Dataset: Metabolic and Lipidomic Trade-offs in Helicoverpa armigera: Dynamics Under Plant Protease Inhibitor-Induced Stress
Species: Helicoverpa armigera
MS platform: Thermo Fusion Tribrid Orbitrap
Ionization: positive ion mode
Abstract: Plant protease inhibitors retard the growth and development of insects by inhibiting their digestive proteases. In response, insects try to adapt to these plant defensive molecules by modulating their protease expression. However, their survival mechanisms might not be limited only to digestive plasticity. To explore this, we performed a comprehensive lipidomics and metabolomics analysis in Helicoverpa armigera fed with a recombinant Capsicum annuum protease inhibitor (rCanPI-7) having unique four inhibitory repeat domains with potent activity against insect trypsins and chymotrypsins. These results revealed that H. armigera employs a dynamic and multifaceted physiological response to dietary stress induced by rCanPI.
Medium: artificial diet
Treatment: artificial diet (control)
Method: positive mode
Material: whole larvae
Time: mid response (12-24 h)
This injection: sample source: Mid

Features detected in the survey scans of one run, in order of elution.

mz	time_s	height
1005.8046	945	1.7e5
1013.9168	945	1.2e5
1033.9573	945	8.5e4
1071.9485	945	8.0e4
1096.9622	945	6.7e4
1115.0304	945	6.2e4
702.5367	945	5.2e4
1059.9740	945	4.5e4
1103.0309	947	5.8e4
1058.8430	947	5.0e4
927.7790	948	1.1e5
1070.9437	948	6.6e4
1021.7936	948	6.0e4
1183.0576	950	2.3e5
976.9098	950	1.5e5
896.8556	950	1.2e5
858.8280	950	1.1e5
1015.8676	950	8.1e4
1005.8276	950	6.2e4
893.6799	950	4.4e4
893.7954	950	4.4e4
951.8360	952	1.2e6
925.8209	952	6.0e5
1157.0385	952	2.3e5
384.3472	952	1.8e5
1131.0264	952	1.6e5
967.8119	952	1.2e5
979.8118	952	1.0e5
1025.9263	952	8.5e4
1161.9974	952	8.0e4
1188.0113	952	5.9e4
1045.8394	952	4.4e4
1003.8670	954	2.2e5
864.8388	954	9.0e4
468.3897	954	6.9e4
993.8260	954	6.3e4
916.8697	956	3.5e5
890.8543	956	3.1e5
895.8099	956	4.7e4
744.5546	956	4.3e4
